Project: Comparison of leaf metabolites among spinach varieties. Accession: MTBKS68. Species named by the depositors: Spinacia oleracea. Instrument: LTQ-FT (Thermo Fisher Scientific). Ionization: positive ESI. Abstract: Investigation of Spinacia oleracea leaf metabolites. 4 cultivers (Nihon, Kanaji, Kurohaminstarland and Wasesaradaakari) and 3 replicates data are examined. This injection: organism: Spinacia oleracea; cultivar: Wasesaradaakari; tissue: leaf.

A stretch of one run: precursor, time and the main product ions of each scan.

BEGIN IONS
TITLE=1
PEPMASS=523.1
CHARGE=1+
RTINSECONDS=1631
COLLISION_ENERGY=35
345.1 595
346.1 901
347.0 999
END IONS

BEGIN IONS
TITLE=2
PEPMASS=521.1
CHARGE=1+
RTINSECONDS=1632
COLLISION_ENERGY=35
345.0 999
END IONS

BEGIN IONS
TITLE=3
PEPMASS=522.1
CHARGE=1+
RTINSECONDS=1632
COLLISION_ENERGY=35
345.1 818
346.1 999
END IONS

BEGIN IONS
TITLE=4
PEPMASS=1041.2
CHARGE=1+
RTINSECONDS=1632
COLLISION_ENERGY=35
521.1 50
725.4 91
743.8 178
909.2 66
937.5 99
961.6 110
966.7 999
978.2 164
1010.6 392
END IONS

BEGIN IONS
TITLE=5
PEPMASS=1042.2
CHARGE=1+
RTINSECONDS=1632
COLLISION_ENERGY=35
534.7 268
600.5 378
662.2 53
690.7 782
783.1 263
785.4 121
817.4 53
850.1 999
932.5 115
951.6 614
END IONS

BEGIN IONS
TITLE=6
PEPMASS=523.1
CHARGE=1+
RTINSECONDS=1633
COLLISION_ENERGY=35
345.1 422
346.1 484
347.0 999
END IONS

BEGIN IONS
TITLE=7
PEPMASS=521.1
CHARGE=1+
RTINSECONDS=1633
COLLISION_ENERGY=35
345.1 999
END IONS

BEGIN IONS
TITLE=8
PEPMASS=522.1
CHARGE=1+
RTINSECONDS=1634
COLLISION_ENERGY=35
345.1 642
346.0 999
END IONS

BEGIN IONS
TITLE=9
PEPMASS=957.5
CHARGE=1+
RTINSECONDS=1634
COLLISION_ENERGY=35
410.4 627
527.0 228
619.5 307
721.1 488
776.4 612
795.5 449
883.9 999
885.0 459
929.5 362
930.3 379
END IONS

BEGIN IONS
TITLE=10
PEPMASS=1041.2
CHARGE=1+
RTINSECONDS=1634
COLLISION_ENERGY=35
481.0 250
555.0 205
810.2 474
864.1 264
873.4 231
971.7 360
977.0 230
983.6 999
1013.6 252
1024.5 251
END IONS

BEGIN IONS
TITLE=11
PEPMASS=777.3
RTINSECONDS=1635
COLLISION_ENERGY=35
607.0 999
721.3 232
737.5 210
743.9 237
747.1 306
748.2 218
751.9 284
753.8 271
760.0 276
764.8 287
END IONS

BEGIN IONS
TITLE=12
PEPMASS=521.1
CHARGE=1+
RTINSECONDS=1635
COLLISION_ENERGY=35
345.1 999
END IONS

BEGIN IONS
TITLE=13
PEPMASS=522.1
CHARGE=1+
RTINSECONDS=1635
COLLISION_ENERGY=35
345.1 999
346.1 690
END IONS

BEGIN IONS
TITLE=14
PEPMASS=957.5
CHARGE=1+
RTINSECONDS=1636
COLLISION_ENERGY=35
582.5 514
674.4 198
869.6 988
883.5 999
926.5 331
END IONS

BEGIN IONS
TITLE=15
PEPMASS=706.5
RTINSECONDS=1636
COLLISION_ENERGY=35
606.8 999
607.5 609
612.1 542
625.0 400
655.9 478
677.6 476
682.6 461
686.6 507
693.5 623
695.4 399
END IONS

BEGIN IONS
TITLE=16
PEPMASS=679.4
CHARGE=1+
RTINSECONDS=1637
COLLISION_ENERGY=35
509.6 196
522.4 347
561.6 219
612.0 247
615.7 242
643.1 467
647.3 670
650.1 340
661.3 999
665.9 200
END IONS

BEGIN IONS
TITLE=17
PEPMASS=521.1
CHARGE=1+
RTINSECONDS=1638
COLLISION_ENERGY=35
345.0 999
END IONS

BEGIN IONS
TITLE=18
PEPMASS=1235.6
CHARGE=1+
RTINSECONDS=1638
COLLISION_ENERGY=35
693.4 555
711.2 286
1059.3 999
1121.7 486
1141.6 769
END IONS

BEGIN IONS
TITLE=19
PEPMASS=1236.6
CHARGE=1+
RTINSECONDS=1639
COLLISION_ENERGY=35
806.6 124
1054.4 251
1055.7 135
1057.4 999
1058.0 543
1060.0 575
1099.4 619
1177.8 94
1216.0 326
END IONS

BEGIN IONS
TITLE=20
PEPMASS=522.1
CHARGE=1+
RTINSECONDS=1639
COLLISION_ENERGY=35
345.1 466
346.0 999
END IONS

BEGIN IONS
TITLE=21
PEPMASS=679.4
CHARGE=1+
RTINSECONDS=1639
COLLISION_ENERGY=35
423.4 198
438.9 246
484.9 332
514.1 195
519.5 183
560.2 161
633.3 261
647.2 999
661.1 595
665.8 158
END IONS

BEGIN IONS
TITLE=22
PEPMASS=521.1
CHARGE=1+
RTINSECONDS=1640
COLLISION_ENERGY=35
345.1 999
END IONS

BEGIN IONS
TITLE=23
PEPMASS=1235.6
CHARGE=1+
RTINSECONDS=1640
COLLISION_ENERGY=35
703.6 157
966.3 478
1080.3 999
1129.2 200
1199.2 385
1202.7 42
1205.6 78
1206.7 493
END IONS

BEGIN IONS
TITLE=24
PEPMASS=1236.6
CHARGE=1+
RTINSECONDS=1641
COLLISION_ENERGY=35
582.1 46
680.2 79
731.6 64
736.9 46
864.5 222
870.5 52
1059.8 999
1152.3 164
1175.1 238
1216.5 32
END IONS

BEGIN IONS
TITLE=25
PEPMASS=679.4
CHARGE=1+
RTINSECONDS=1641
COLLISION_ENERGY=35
359.0 238
457.1 352
485.3 258
522.1 772
643.0 455
644.3 296
647.1 775
647.8 519
661.2 999
664.4 299
END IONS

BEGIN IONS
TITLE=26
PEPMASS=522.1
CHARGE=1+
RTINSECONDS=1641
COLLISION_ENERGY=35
345.1 422
346.1 999
END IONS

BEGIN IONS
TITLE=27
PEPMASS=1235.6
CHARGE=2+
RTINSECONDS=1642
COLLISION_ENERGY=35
684.3 83
1199.3 947
1262.2 120
1366.2 838
1366.9 583
1402.6 249
1424.8 779
1512.6 999
1548.7 619
1954.2 834
END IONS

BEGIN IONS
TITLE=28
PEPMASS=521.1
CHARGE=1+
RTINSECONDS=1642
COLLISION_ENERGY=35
345.1 999
END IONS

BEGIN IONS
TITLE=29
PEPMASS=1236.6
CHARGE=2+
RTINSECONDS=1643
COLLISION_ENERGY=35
1057.3 999
1085.1 209
1162.3 313
1193.1 186
1204.2 384
1213.1 387
1214.9 566
1390.8 548
1411.0 206
1441.3 332
END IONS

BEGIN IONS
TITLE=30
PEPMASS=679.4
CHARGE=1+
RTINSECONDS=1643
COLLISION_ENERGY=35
457.4 354
490.2 231
502.8 556
522.1 644
593.7 350
620.6 320
629.0 447
633.1 658
647.5 657
661.2 999
END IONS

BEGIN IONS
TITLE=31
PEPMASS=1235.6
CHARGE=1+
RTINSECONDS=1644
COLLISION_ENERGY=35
704.2 122
762.5 61
883.8 435
1130.4 268
1132.9 387
1149.7 315
1203.3 259
1210.4 999
END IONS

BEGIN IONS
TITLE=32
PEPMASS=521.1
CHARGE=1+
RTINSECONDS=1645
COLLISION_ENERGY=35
345.0 999
END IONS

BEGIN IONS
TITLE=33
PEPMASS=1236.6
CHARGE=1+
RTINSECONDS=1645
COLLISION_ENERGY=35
1057.3 990
1059.2 366
1060.1 879
1125.7 332
1179.1 362
1201.4 343
1204.1 431
1207.2 501
1217.7 999
1220.9 698
END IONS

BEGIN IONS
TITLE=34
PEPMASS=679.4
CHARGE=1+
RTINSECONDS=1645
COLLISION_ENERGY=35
401.3 156
457.1 299
499.3 197
587.1 170
623.6 160
629.1 236
633.4 143
647.2 999
661.2 802
661.9 160
END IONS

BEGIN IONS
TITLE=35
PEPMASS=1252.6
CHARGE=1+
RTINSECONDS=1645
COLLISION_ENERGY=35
618.1 123
835.0 296
1016.4 999
1205.3 186
END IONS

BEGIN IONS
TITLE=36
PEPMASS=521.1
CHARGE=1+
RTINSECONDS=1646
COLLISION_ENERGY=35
345.1 999
END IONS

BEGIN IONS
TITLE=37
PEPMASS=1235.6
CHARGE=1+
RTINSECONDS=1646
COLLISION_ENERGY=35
623.2 204
946.7 244
1029.5 641
1180.2 343
1194.5 966
1201.1 999
1205.2 401
1207.2 371
1214.0 215
1217.9 194
END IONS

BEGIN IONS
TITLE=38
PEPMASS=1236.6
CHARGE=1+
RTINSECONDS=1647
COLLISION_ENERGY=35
1054.6 308
1059.6 999
1152.1 270
1198.5 468
1199.5 346
1200.4 263
1206.8 460
1215.8 496
1217.6 623
1218.6 301
END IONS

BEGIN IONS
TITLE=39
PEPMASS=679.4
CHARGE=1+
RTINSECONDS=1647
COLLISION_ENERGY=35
361.2 265
464.4 371
490.4 358
503.1 268
561.5 310
629.3 442
643.2 726
644.4 491
647.1 936
661.2 999
END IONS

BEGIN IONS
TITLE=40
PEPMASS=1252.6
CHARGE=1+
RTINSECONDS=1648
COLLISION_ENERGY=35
465.3 144
811.1 167
928.7 405
942.4 58
1170.3 382
1179.6 334
1228.3 659
1232.8 999
END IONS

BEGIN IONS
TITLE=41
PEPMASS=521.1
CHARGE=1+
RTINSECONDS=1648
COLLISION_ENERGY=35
345.0 999
END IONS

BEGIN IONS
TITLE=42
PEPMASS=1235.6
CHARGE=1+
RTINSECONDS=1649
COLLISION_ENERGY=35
374.1 55
584.2 350
983.6 687
1049.4 213
1055.2 853
1095.8 68
1181.8 999
1206.4 406
END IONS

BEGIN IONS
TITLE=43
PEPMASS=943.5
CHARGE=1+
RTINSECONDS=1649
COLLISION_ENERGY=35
276.1 701
363.1 277
618.8 350
693.5 497
732.3 260
760.4 406
813.3 196
838.6 999
893.1 123
904.4 701
END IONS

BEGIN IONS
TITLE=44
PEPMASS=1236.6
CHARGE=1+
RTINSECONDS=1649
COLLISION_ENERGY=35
1093.0 302
1130.4 256
1151.4 310
1175.4 437
1202.0 901
1206.7 589
1210.3 469
1211.7 999
1212.7 588
1218.4 332
END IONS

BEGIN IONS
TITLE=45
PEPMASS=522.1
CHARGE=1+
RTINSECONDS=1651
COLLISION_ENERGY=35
345.1 400
346.1 999
END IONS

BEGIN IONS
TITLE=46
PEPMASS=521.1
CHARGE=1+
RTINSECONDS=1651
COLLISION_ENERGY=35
345.0 999
END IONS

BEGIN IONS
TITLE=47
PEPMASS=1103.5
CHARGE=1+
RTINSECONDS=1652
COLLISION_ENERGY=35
485.2 293
486.3 356
647.7 378
665.2 758
666.3 999
667.3 235
892.3 288
1044.4 265
1082.0 395
1084.6 336
END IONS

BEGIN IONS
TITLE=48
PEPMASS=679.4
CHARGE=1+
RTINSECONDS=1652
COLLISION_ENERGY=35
344.2 179
464.8 276
485.1 415
600.7 430
629.2 245
646.8 288
647.4 999
660.9 424
662.4 312
665.9 188
END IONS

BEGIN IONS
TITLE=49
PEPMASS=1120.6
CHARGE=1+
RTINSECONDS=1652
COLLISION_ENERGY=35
516.7 470
526.9 464
1102.5 999
END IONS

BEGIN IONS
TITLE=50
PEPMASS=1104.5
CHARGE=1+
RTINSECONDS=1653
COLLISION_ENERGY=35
649.4 399
650.0 434
659.0 483
666.2 724
907.8 906
972.5 473
980.5 768
1077.6 707
1085.5 680
1086.5 999
END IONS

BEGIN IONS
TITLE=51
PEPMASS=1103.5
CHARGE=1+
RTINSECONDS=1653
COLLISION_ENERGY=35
485.3 262
648.4 413
649.3 420
666.3 931
667.2 217
823.4 289
1020.2 249
1058.1 320
1075.5 453
1085.3 999
END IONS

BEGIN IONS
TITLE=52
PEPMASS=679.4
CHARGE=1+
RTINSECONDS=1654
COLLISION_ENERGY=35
439.4 234
457.1 496
485.0 374
502.9 413
517.1 273
522.1 232
647.1 833
661.0 999
665.1 318
665.9 235
END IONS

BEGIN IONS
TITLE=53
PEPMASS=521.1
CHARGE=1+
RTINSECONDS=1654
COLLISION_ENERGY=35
345.1 999
END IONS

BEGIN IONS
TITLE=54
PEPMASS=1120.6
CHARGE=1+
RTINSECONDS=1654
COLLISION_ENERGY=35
452.0 999
END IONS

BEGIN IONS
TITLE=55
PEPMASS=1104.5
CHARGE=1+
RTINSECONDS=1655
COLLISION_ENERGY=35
648.4 398
666.4 382
667.4 462
668.3 649
875.7 256
894.8 330
914.0 491
946.5 454
1045.2 654
1073.4 999
END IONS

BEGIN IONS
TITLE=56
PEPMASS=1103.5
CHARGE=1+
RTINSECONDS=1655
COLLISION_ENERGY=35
485.3 427
486.2 699
647.3 575
648.2 518
665.3 692
666.1 999
1020.1 377
1044.3 330
1084.5 481
1085.7 329
END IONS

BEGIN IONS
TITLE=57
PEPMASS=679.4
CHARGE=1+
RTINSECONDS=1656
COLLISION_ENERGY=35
456.1 264
464.3 335
485.4 225
502.9 680
522.1 488
632.8 527
647.0 576
647.6 457
661.1 999
666.3 284
END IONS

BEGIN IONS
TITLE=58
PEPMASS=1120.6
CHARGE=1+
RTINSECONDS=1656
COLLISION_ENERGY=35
439.3 87
728.5 50
735.2 87
958.3 56
980.1 999
990.0 51
1076.4 434
1103.5 34
1104.6 64
END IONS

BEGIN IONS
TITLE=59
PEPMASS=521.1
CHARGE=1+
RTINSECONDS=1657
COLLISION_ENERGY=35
345.1 999
END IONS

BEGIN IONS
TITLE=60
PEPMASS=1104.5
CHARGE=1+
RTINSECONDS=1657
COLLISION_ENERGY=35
486.4 249
648.3 246
665.3 325
667.3 999
734.4 261
824.3 340
1011.0 313
1060.1 302
1065.1 273
1087.6 406
END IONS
